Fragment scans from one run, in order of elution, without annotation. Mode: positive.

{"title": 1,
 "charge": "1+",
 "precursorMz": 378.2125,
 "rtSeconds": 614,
 "peak_list": [[361.235, 938], [360.282, 1000], [359.418, 380], [343.149, 415], [332.265, 106], [318.175, 413], [248.142, 238], [181.167, 128], [169.176, 105], [159.108, 93], [157.171, 560], [141.155, 242], [134.980, 98], [115.137, 401], [113.093, 273], [111.149, 240], [109.123, 141], [101.130, 255], [99.073, 802], [97.066, 381], [95.105, 148], [83.088, 124]]}

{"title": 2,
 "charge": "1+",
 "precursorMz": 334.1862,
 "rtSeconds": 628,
 "peak_list": [[317.240, 1000], [316.224, 603], [299.154, 231], [298.227, 120], [292.171, 78], [274.137, 107], [215.157, 150], [204.109, 81], [171.075, 195], [169.174, 115], [167.174, 97], [157.125, 207], [149.116, 146], [141.054, 120], [123.136, 131], [115.071, 199], [113.049, 208], [109.112, 189], [101.114, 166], [99.116, 142], [97.100, 264], [95.036, 85]]}

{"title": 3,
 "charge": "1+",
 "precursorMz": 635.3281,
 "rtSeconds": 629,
 "peak_list": [[635.334, 100], [579.264, 519], [523.202, 1000], [467.139, 616], [417.159, 60], [411.077, 45], [373.227, 62], [361.097, 291], [355.216, 350], [335.178, 183], [297.125, 45], [279.115, 289], [271.206, 322], [243.175, 45], [241.196, 130], [223.052, 132], [219.175, 656], [215.143, 169], [213.164, 48], [193.042, 35], [163.112, 447], [159.081, 59]]}

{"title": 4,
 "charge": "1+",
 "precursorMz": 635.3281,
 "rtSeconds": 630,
 "peak_list": [[618.530, 42], [617.366, 71], [579.304, 1000], [577.341, 27], [575.421, 21], [523.231, 237], [505.408, 27], [467.200, 45], [355.265, 88], [335.137, 21], [271.191, 54], [241.213, 100], [219.210, 43]]}

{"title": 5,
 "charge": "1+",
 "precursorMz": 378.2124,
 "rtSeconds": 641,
 "peak_list": [[361.184, 1000], [360.267, 958], [359.369, 331], [343.241, 280], [342.006, 197], [320.269, 132], [319.193, 162], [318.053, 297], [290.223, 162], [248.164, 312], [195.142, 160], [171.151, 115], [157.081, 458], [141.065, 237], [123.046, 148], [115.123, 314], [113.105, 402], [111.040, 335], [109.123, 164], [101.139, 195], [99.028, 638], [97.115, 362]]}

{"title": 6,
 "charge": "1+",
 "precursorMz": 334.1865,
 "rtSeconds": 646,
 "peak_list": [[317.192, 1000], [316.353, 620], [299.269, 158], [288.197, 69], [274.299, 137], [215.267, 158], [204.103, 106], [203.207, 78], [171.222, 265], [169.154, 173], [167.211, 135], [157.038, 165], [155.120, 68], [149.078, 131], [141.171, 66], [131.066, 96], [125.141, 92], [123.142, 117], [115.151, 222], [113.144, 201], [109.057, 219], [97.115, 203]]}

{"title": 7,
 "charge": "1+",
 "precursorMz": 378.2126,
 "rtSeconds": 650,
 "peak_list": [[361.246, 636], [360.276, 1000], [359.300, 188], [343.187, 228], [320.295, 115], [318.229, 136], [290.191, 111], [262.136, 78], [248.024, 329], [195.121, 88], [157.042, 304], [155.113, 82], [142.109, 115], [141.051, 217], [137.116, 87], [125.062, 71], [123.149, 211], [115.049, 295], [113.122, 249], [111.046, 194], [101.130, 176], [99.100, 423]]}

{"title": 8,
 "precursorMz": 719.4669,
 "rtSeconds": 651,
 "peak_list": [[193.149, 25], [192.147, 129], [191.143, 167], [185.077, 52], [184.074, 1000], [135.081, 30]]}

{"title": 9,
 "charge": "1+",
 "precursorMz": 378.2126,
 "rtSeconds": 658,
 "peak_list": [[361.237, 728], [360.326, 1000], [359.355, 158], [343.206, 117], [318.222, 234], [311.131, 80], [301.140, 117], [290.333, 99], [248.253, 316], [231.162, 79], [191.232, 99], [181.053, 84], [157.083, 495], [141.122, 312], [137.127, 108], [123.164, 294], [115.091, 362], [113.147, 261], [111.083, 195], [109.115, 80], [101.125, 184], [99.115, 483]]}

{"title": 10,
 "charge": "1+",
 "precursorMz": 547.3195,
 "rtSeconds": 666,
 "peak_list": [[538.925, 39], [530.370, 313], [529.520, 1000], [528.579, 347], [512.398, 62], [511.380, 114], [503.352, 45], [501.539, 55], [489.353, 111], [487.321, 140], [485.374, 54], [473.331, 57], [471.336, 40], [459.314, 47], [447.357, 40], [433.400, 38], [427.183, 31], [417.174, 124], [403.115, 43], [389.277, 34], [377.441, 37], [309.301, 36]]}

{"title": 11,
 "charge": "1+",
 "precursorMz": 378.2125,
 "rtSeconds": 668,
 "peak_list": [[361.196, 706], [360.353, 1000], [343.054, 211], [336.305, 72], [320.244, 87], [319.079, 100], [318.121, 278], [290.288, 115], [248.234, 309], [177.155, 110], [171.179, 119], [159.102, 81], [157.109, 406], [142.125, 82], [141.132, 164], [125.127, 124], [123.140, 202], [115.049, 394], [113.056, 173], [111.143, 283], [99.080, 493], [95.117, 85]]}

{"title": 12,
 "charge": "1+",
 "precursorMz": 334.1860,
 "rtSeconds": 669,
 "peak_list": [[317.239, 1000], [316.250, 518], [299.243, 162], [298.344, 84], [290.348, 60], [274.254, 171], [215.165, 138], [204.183, 77], [171.161, 219], [169.173, 214], [167.134, 82], [157.156, 112], [149.149, 123], [141.068, 98], [131.104, 122], [115.097, 164], [113.138, 148], [111.098, 76], [109.144, 69], [101.065, 194], [99.039, 166], [97.131, 228]]}

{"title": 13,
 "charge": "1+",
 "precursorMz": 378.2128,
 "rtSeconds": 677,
 "peak_list": [[361.202, 729], [360.344, 1000], [359.426, 196], [343.231, 227], [342.255, 126], [336.355, 94], [319.218, 87], [318.270, 181], [301.021, 86], [248.250, 276], [231.254, 120], [196.125, 93], [195.161, 135], [159.145, 86], [157.082, 406], [141.144, 170], [137.145, 89], [115.122, 310], [113.078, 423], [101.095, 179], [99.087, 379], [97.125, 249]]}

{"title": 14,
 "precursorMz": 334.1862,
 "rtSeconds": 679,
 "peak_list": [[317.191, 1000], [316.235, 712], [299.259, 136], [298.297, 88], [288.328, 88], [274.254, 208], [271.201, 87], [257.150, 68], [229.045, 67], [215.144, 258], [189.241, 70], [171.125, 268], [169.189, 291], [167.149, 153], [157.054, 212], [149.187, 181], [141.062, 67], [123.155, 134], [115.138, 243], [113.107, 271], [109.148, 258], [101.134, 328]]}

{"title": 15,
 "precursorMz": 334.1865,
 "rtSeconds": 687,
 "peak_list": [[317.185, 1000], [316.172, 550], [306.284, 71], [299.240, 141], [278.158, 132], [274.126, 88], [257.303, 82], [228.953, 62], [215.156, 167], [204.182, 106], [171.187, 134], [169.199, 148], [167.135, 72], [155.109, 78], [149.141, 97], [141.141, 79], [123.094, 97], [115.151, 214], [113.005, 164], [111.129, 107], [109.109, 99], [101.071, 308]]}

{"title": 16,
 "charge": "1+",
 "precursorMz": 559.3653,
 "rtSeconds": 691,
 "peak_list": [[542.443, 271], [541.494, 1000], [540.770, 168], [524.371, 86], [523.506, 347], [515.370, 75], [503.309, 162], [501.427, 109], [499.467, 167], [485.412, 57], [471.227, 106], [461.480, 72], [447.451, 101], [429.374, 149], [427.288, 64], [371.206, 72], [341.210, 62], [313.212, 68], [283.224, 60], [279.054, 67], [269.240, 57], [255.153, 70]]}

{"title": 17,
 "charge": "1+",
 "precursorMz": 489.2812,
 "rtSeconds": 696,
 "peak_list": [[480.877, 446], [472.321, 513], [471.432, 900], [470.658, 229], [454.338, 95], [453.398, 91], [445.210, 93], [443.373, 69], [433.385, 68], [432.306, 52], [431.172, 139], [429.246, 135], [401.297, 106], [389.316, 46], [377.152, 1000], [359.318, 63], [335.162, 150], [317.092, 684], [296.981, 45], [283.238, 47], [271.137, 68], [264.995, 51]]}

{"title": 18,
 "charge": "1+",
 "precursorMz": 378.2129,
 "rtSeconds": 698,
 "peak_list": [[361.269, 936], [360.277, 1000], [359.402, 260], [343.190, 358], [342.178, 152], [336.256, 97], [334.122, 100], [318.183, 284], [301.207, 98], [248.218, 185], [157.043, 555], [141.166, 201], [137.106, 110], [125.060, 98], [123.126, 381], [115.129, 329], [113.079, 298], [111.000, 178], [109.147, 115], [101.014, 258], [99.070, 510], [97.056, 279]]}

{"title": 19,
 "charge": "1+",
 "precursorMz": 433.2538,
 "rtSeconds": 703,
 "peak_list": [[416.349, 661], [415.386, 1000], [414.372, 95], [405.294, 81], [398.375, 63], [397.332, 137], [391.263, 48], [389.377, 135], [387.361, 106], [375.236, 112], [373.262, 225], [359.328, 60], [345.218, 122], [333.304, 46], [321.089, 63], [319.283, 62], [313.341, 100], [305.345, 47], [303.246, 48], [271.164, 47], [209.084, 51], [123.029, 49]]}

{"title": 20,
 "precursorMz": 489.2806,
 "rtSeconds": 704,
 "peak_list": [[471.420, 112], [377.128, 117], [353.127, 73], [335.117, 1000], [330.248, 81], [317.107, 923], [291.128, 27], [283.115, 29], [269.135, 32], [267.120, 33], [265.001, 116], [255.122, 53], [222.992, 183], [204.981, 298], [197.079, 48], [195.102, 25], [175.148, 28], [133.085, 44], [123.117, 28], [123.042, 83], [109.102, 35], [104.992, 49]]}

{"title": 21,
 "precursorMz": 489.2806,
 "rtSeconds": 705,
 "peak_list": [[480.830, 328], [472.311, 282], [471.406, 1000], [470.496, 206], [454.301, 78], [453.437, 141], [445.236, 118], [443.272, 66], [433.235, 80], [432.272, 74], [431.266, 146], [429.307, 229], [415.281, 79], [401.233, 140], [377.125, 977], [375.306, 65], [359.234, 83], [335.171, 169], [329.308, 79], [317.118, 761], [283.107, 84], [269.204, 67]]}

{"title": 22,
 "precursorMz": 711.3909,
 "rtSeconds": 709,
 "peak_list": [[653.338, 933], [629.478, 102], [492.541, 58], [447.170, 397], [443.800, 53], [411.675, 56], [378.233, 61], [353.180, 79], [329.243, 1000], [303.009, 68], [267.155, 59], [260.954, 64], [237.110, 82], [227.757, 60], [208.766, 58], [207.100, 68], [123.042, 95], [104.992, 98]]}

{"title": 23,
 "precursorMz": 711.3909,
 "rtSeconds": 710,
 "peak_list": [[702.575, 41], [694.456, 104], [693.392, 167], [692.707, 39], [675.687, 43], [667.548, 42], [653.375, 1000], [651.354, 118], [623.391, 42], [599.457, 41], [597.212, 42], [595.310, 40], [581.356, 113], [537.311, 61], [497.223, 37], [481.373, 37], [467.125, 44], [423.188, 58], [409.211, 49], [367.183, 40], [329.267, 50], [295.158, 40]]}

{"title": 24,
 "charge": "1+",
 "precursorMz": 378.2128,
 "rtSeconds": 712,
 "peak_list": [[361.261, 724], [360.308, 1000], [343.254, 157], [342.319, 188], [336.344, 92], [332.346, 169], [319.359, 100], [318.384, 196], [317.726, 124], [248.195, 323], [236.110, 94], [171.189, 145], [157.121, 335], [141.076, 283], [139.156, 103], [137.159, 118], [123.140, 284], [115.089, 334], [113.087, 287], [111.143, 177], [101.136, 308], [99.087, 533]]}

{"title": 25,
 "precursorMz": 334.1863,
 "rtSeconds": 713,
 "peak_list": [[317.186, 1000], [316.311, 576], [299.272, 123], [298.368, 143], [290.117, 87], [274.252, 94], [271.138, 84], [257.024, 145], [215.138, 185], [171.208, 165], [169.055, 196], [167.191, 86], [157.147, 147], [154.998, 89], [149.164, 136], [139.176, 100], [125.087, 72], [123.090, 76], [115.146, 278], [113.044, 160], [109.100, 203], [97.118, 228]]}

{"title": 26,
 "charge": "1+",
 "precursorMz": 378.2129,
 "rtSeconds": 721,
 "peak_list": [[361.342, 537], [360.409, 1000], [359.334, 415], [343.159, 138], [342.267, 104], [317.942, 165], [248.125, 148], [231.147, 77], [195.204, 95], [157.142, 312], [142.086, 89], [141.140, 194], [139.046, 86], [137.147, 100], [122.974, 172], [115.108, 229], [111.112, 231], [109.139, 63], [101.109, 181], [99.099, 373], [97.077, 338], [93.124, 70]]}

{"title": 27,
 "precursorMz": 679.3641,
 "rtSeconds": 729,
 "peak_list": [[662.523, 1000], [661.345, 801], [660.436, 128], [643.537, 141], [635.317, 195], [622.475, 120], [621.492, 542], [619.578, 465], [618.792, 214], [591.398, 167], [565.285, 147], [561.229, 212], [551.411, 127], [549.411, 419], [545.537, 189], [493.295, 166], [491.238, 183], [479.346, 152], [435.480, 152], [419.297, 156], [377.174, 125], [365.061, 122]]}

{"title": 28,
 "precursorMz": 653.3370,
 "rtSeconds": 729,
 "peak_list": [[653.339, 976], [597.277, 32], [448.175, 93], [447.171, 1000], [417.160, 168], [401.210, 127], [392.112, 29], [391.108, 385], [383.199, 231], [369.184, 45], [361.098, 73], [354.192, 38], [353.189, 434], [323.178, 150], [297.126, 36], [259.014, 31], [245.094, 183], [241.063, 58], [211.053, 37], [189.032, 50], [147.021, 37], [117.010, 142]]}

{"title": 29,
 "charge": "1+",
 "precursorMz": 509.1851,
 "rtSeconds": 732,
 "peak_list": [[453.876, 24], [453.200, 1000], [397.143, 43], [279.190, 85], [223.093, 124]]}

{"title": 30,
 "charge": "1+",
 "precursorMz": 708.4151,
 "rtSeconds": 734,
 "peak_list": [[691.635, 158], [690.386, 214], [673.181, 105], [668.256, 65], [648.216, 124], [632.605, 60], [622.431, 79], [621.453, 1000], [615.023, 53], [613.554, 54], [608.176, 64], [605.737, 64], [578.347, 98], [564.586, 59], [543.362, 97], [541.079, 58], [490.451, 66], [460.323, 57], [451.306, 71], [441.452, 97], [366.936, 98], [236.246, 54]]}

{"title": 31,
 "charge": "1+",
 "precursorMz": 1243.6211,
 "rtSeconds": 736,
 "peak_list": [[624.065, 25], [623.416, 550], [622.405, 1000], [621.430, 601], [510.381, 33], [509.443, 24]]}

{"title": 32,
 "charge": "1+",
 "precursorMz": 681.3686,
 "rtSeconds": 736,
 "peak_list": [[669.463, 46], [663.663, 104], [662.695, 78], [651.334, 47], [646.730, 49], [639.474, 256], [637.206, 73], [625.342, 117], [622.360, 1000], [621.377, 387], [607.436, 54], [593.527, 56], [583.351, 61], [551.305, 103], [549.182, 45], [519.562, 60], [518.624, 79], [493.136, 54], [474.445, 45], [437.213, 60], [379.319, 134], [262.312, 214]]}

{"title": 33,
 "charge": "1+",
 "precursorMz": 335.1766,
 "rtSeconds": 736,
 "peak_list": [[317.254, 83], [295.278, 33], [281.178, 63], [279.098, 1000], [277.180, 108], [271.197, 268], [255.188, 29], [253.268, 34], [249.185, 25], [243.177, 439], [223.032, 230], [215.212, 56], [213.271, 44], [205.139, 42]]}

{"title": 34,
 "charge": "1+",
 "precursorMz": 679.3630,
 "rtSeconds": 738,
 "peak_list": [[661.630, 966], [649.427, 368], [647.305, 664], [644.827, 149], [627.238, 342], [623.450, 556], [585.429, 273], [567.366, 182], [565.454, 392], [558.309, 207], [519.724, 286], [509.353, 288], [487.370, 170], [447.369, 1000], [407.272, 510], [357.681, 184], [335.073, 568], [235.016, 129], [194.201, 256], [156.191, 279]]}

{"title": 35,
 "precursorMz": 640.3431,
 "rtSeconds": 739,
 "peak_list": [[627.348, 21], [623.426, 1000], [622.548, 127], [605.479, 23], [584.364, 188], [583.066, 41], [580.434, 33], [510.401, 35], [434.146, 93], [433.399, 61], [388.260, 20], [378.273, 20], [294.962, 35], [283.276, 64]]}

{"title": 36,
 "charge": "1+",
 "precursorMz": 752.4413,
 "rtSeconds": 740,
 "peak_list": [[742.940, 121], [735.677, 339], [734.669, 532], [733.784, 387], [725.681, 110], [717.397, 316], [708.634, 147], [694.625, 129], [692.376, 583], [684.436, 113], [664.131, 125], [662.636, 116], [631.595, 121], [622.527, 167], [621.452, 1000], [614.420, 215], [587.475, 103], [537.596, 170], [522.359, 121], [481.558, 132], [466.258, 181], [184.108, 159]]}

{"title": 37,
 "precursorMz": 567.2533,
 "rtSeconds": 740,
 "peak_list": [[549.431, 55], [548.480, 28], [511.228, 1000], [510.235, 530], [509.303, 85], [455.154, 38], [454.137, 39], [453.265, 24], [337.215, 93], [336.204, 94], [335.158, 50], [281.162, 26], [280.126, 32], [279.174, 27], [273.240, 50], [272.236, 56], [271.246, 44], [243.307, 25], [242.275, 22], [216.145, 23], [215.173, 26]]}

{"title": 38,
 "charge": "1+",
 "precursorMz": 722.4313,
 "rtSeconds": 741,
 "peak_list": [[714.161, 112], [705.579, 1000], [704.581, 312], [703.609, 186], [687.391, 205], [686.365, 81], [664.433, 64], [662.382, 132], [661.443, 122], [660.461, 82], [621.515, 92], [617.439, 66], [604.362, 70], [601.188, 140], [592.499, 242], [591.386, 118], [573.564, 101], [547.372, 72], [521.345, 95], [478.484, 68], [362.212, 70], [277.265, 68]]}

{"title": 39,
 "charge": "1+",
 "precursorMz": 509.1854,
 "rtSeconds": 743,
 "peak_list": [[509.189, 544], [453.823, 28], [453.135, 1000], [397.103, 46], [279.119, 81], [223.037, 118]]}

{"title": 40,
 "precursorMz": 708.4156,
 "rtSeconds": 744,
 "peak_list": [[691.519, 1000], [690.409, 663], [673.591, 275], [672.471, 120], [664.127, 143], [662.746, 105], [648.510, 130], [647.642, 163], [633.542, 163], [631.352, 118], [621.381, 703], [620.409, 102], [619.477, 126], [613.749, 97], [610.492, 99], [595.379, 100], [578.472, 260], [559.298, 89], [540.371, 107], [519.455, 101], [437.405, 103], [421.129, 136]]}

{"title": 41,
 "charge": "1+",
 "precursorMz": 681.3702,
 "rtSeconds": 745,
 "peak_list": [[665.962, 50], [592.494, 47], [500.710, 64], [491.038, 55], [489.789, 47], [458.333, 52], [287.807, 46], [263.256, 217], [262.253, 1000], [250.254, 147], [248.064, 53], [233.108, 41], [191.814, 47], [134.018, 42], [123.042, 95], [122.995, 47]]}

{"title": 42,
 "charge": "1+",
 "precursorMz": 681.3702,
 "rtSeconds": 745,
 "peak_list": [[672.949, 784], [664.628, 291], [663.643, 779], [662.878, 363], [623.476, 443], [622.555, 758], [621.511, 762], [593.383, 322], [567.420, 280], [565.389, 218], [551.391, 649], [519.566, 379], [518.580, 289], [501.597, 632], [500.568, 1000], [495.458, 222], [493.240, 431], [437.264, 270], [365.248, 278], [295.099, 306], [263.329, 269], [262.296, 701]]}

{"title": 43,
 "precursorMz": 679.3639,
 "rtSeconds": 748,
 "peak_list": [[662.586, 727], [661.514, 1000], [644.236, 160], [639.993, 104], [621.458, 269], [619.612, 353], [618.789, 145], [605.482, 206], [591.498, 245], [575.495, 161], [565.418, 135], [549.354, 393], [507.453, 111], [491.385, 110], [451.442, 141], [449.234, 106], [435.311, 178], [433.337, 142], [407.385, 115], [391.074, 103], [385.296, 112], [379.382, 118]]}

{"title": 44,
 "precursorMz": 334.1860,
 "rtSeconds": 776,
 "peak_list": [[317.169, 1000], [316.225, 675], [299.160, 156], [288.176, 111], [274.225, 121], [257.227, 78], [215.200, 244], [204.232, 95], [203.203, 87], [171.076, 304], [169.147, 258], [167.159, 262], [157.197, 174], [149.069, 105], [131.136, 119], [123.165, 185], [115.131, 222], [113.021, 202], [111.057, 161], [109.137, 126], [99.087, 129], [97.097, 321]]}

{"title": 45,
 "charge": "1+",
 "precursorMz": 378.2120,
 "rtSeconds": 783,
 "peak_list": [[361.226, 1000], [360.330, 922], [359.382, 213], [343.297, 213], [342.321, 83], [332.336, 103], [318.227, 367], [301.031, 111], [248.246, 320], [231.145, 84], [171.107, 106], [157.130, 401], [155.152, 147], [139.073, 98], [137.024, 106], [125.101, 83], [115.114, 280], [113.058, 437], [111.091, 230], [99.107, 425], [97.129, 328], [95.027, 120]]}

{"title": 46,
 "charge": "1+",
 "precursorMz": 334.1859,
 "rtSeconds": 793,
 "peak_list": [[317.088, 1000], [316.123, 847], [306.149, 78], [299.194, 210], [274.189, 199], [222.208, 67], [215.175, 249], [187.095, 75], [171.019, 298], [169.067, 252], [167.061, 73], [157.126, 256], [149.044, 114], [141.121, 125], [131.109, 157], [123.147, 74], [115.076, 216], [113.050, 199], [111.147, 120], [109.060, 152], [101.098, 311], [99.131, 208]]}

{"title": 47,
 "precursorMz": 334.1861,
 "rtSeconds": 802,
 "peak_list": [[317.166, 1000], [316.209, 644], [299.229, 196], [292.257, 125], [288.175, 95], [274.219, 151], [272.152, 88], [271.188, 92], [257.177, 121], [229.209, 107], [215.230, 190], [203.176, 85], [171.167, 333], [169.116, 294], [167.106, 141], [157.089, 169], [149.159, 306], [122.996, 154], [115.065, 331], [113.149, 227], [111.096, 81], [109.085, 155]]}

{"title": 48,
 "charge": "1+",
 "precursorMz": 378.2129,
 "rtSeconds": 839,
 "peak_list": [[361.212, 1000], [360.302, 947], [359.425, 179], [343.332, 138], [318.092, 278], [301.057, 145], [248.241, 263], [231.114, 100], [195.192, 104], [157.166, 314], [155.055, 113], [151.145, 76], [142.164, 91], [141.133, 173], [137.090, 95], [125.128, 91], [123.132, 225], [115.084, 363], [113.147, 264], [111.143, 196], [101.064, 252], [99.106, 399]]}

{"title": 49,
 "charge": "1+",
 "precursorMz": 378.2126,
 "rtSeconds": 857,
 "peak_list": [[361.178, 812], [360.238, 1000], [359.320, 162], [343.251, 232], [342.296, 248], [320.229, 134], [318.173, 243], [315.265, 114], [290.312, 104], [248.162, 416], [195.135, 113], [157.130, 422], [155.117, 98], [142.121, 134], [141.029, 274], [123.165, 245], [115.102, 277], [113.121, 284], [111.115, 230], [101.095, 214], [99.084, 635], [97.131, 351]]}

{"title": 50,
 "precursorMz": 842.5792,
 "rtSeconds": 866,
 "peak_list": [[825.639, 389], [824.752, 969], [807.707, 183], [807.020, 175], [806.342, 219], [804.531, 218], [797.700, 169], [791.258, 411], [783.707, 647], [782.487, 478], [712.449, 267], [702.698, 1000], [696.540, 223], [686.607, 214], [685.285, 300], [683.383, 332], [625.480, 184], [624.292, 222], [597.449, 178], [555.393, 311], [411.355, 225], [381.176, 197]]}

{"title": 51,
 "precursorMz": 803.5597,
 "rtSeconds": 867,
 "peak_list": [[786.622, 626], [785.836, 266], [784.891, 65], [730.503, 131], [729.540, 81], [674.541, 21], [673.556, 33], [617.216, 25], [562.448, 38], [561.523, 35], [505.239, 30], [221.177, 160], [220.182, 745], [219.178, 1000], [204.167, 46], [203.166, 69]]}

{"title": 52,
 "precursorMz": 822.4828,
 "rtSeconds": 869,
 "peak_list": [[805.709, 33], [804.895, 111], [804.164, 40], [787.579, 26], [766.544, 86], [763.734, 36], [762.671, 73], [604.424, 1000], [549.352, 31], [386.159, 55]]}

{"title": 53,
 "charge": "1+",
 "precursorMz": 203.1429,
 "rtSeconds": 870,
 "peak_list": [[193.090, 42], [188.099, 114], [185.188, 780], [184.179, 35], [179.929, 86], [169.122, 38], [163.026, 37], [161.958, 494], [161.091, 746], [159.100, 158], [157.942, 57], [157.165, 177], [147.152, 104], [143.070, 1000], [133.162, 314], [129.076, 78], [122.975, 95], [121.138, 226], [115.085, 96], [107.078, 43], [101.121, 50], [97.120, 40]]}

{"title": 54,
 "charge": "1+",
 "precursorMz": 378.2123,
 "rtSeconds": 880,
 "peak_list": [[361.241, 796], [360.315, 1000], [350.266, 89], [343.324, 136], [342.329, 196], [336.399, 78], [320.334, 102], [318.157, 306], [290.318, 82], [289.285, 79], [248.267, 214], [157.085, 336], [141.048, 172], [139.063, 79], [137.153, 84], [123.104, 202], [115.107, 223], [113.120, 283], [111.070, 175], [109.143, 120], [99.052, 407], [95.094, 117]]}

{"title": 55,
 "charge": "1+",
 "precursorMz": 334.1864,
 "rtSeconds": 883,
 "peak_list": [[317.171, 1000], [316.277, 765], [299.180, 156], [292.186, 83], [274.290, 168], [220.197, 78], [215.141, 210], [204.147, 92], [171.083, 168], [169.031, 266], [166.961, 153], [157.046, 183], [149.114, 92], [143.123, 70], [137.055, 71], [131.072, 94], [123.126, 142], [115.034, 181], [113.124, 184], [109.143, 124], [101.114, 176], [99.077, 258]]}

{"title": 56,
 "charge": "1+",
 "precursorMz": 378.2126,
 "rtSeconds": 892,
 "peak_list": [[361.167, 752], [360.250, 1000], [343.202, 156], [332.269, 119], [318.105, 179], [301.187, 88], [248.207, 305], [195.127, 118], [191.146, 80], [179.141, 78], [171.114, 78], [157.130, 362], [142.075, 96], [141.049, 193], [139.089, 101], [123.072, 241], [115.101, 338], [113.059, 251], [109.082, 84], [101.101, 256], [99.091, 429], [97.068, 261]]}

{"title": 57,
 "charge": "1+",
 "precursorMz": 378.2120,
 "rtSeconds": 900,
 "peak_list": [[361.205, 588], [360.335, 1000], [343.193, 301], [342.185, 88], [317.950, 202], [301.245, 85], [248.173, 304], [195.192, 122], [171.147, 95], [157.069, 337], [154.856, 85], [142.120, 86], [141.088, 268], [139.109, 88], [123.061, 218], [115.068, 276], [113.093, 312], [111.152, 130], [109.118, 135], [101.111, 142], [99.102, 611], [97.047, 285]]}

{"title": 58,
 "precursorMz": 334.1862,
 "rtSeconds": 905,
 "peak_list": [[317.194, 1000], [316.236, 684], [306.242, 70], [299.259, 245], [259.252, 74], [257.218, 106], [215.166, 275], [201.231, 62], [187.091, 68], [171.192, 137], [169.072, 188], [167.136, 140], [157.151, 377], [149.046, 126], [141.131, 89], [123.057, 130], [115.133, 156], [112.940, 201], [111.143, 173], [109.131, 175], [99.062, 159], [97.072, 275]]}

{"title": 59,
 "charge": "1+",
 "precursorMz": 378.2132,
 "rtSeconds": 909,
 "peak_list": [[361.144, 728], [360.248, 1000], [359.296, 159], [343.192, 217], [342.183, 132], [332.325, 112], [318.230, 191], [248.157, 296], [231.213, 93], [195.156, 93], [157.104, 463], [141.088, 298], [137.084, 92], [125.081, 96], [123.104, 270], [115.063, 279], [113.072, 287], [111.048, 169], [101.074, 183], [99.060, 378], [97.064, 364], [85.099, 90]]}

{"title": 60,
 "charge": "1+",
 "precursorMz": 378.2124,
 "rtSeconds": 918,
 "peak_list": [[361.309, 795], [360.353, 1000], [343.273, 237], [342.178, 170], [332.253, 85], [318.127, 282], [248.090, 245], [231.149, 93], [195.151, 132], [171.125, 92], [156.989, 445], [141.113, 192], [137.111, 149], [125.101, 89], [123.086, 175], [115.052, 309], [113.122, 369], [111.094, 281], [109.130, 151], [101.106, 161], [99.109, 482], [97.070, 330]]}

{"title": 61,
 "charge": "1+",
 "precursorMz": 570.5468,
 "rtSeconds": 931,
 "peak_list": [[553.460, 408], [552.391, 107], [496.591, 147], [328.349, 166], [272.310, 1000], [271.335, 72], [254.283, 184], [225.206, 439], [135.147, 78]]}

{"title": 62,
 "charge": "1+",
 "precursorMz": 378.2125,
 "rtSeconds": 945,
 "peak_list": [[361.242, 1000], [360.376, 840], [343.233, 151], [342.387, 97], [318.324, 193], [315.136, 95], [301.189, 103], [290.318, 87], [248.227, 307], [231.215, 129], [195.197, 148], [156.992, 379], [155.125, 117], [125.145, 93], [123.144, 247], [113.094, 167], [111.142, 197], [109.074, 100], [101.100, 197], [99.073, 498], [95.106, 106], [85.116, 108]]}

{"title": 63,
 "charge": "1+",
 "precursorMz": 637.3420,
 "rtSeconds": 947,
 "peak_list": [[619.370, 22], [581.274, 64], [431.946, 28], [431.197, 1000], [417.164, 32], [385.236, 41], [375.111, 419], [367.208, 110], [353.204, 59], [337.228, 40], [319.066, 21], [311.143, 41], [297.117, 25], [281.158, 27]]}

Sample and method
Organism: Homo sapiens
MS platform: LTQ Velos ETD
Run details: method: LC-MS/MS lipidomics positive mode; clinical group: reference population, no known metabolic disease; material: blood plasma
Data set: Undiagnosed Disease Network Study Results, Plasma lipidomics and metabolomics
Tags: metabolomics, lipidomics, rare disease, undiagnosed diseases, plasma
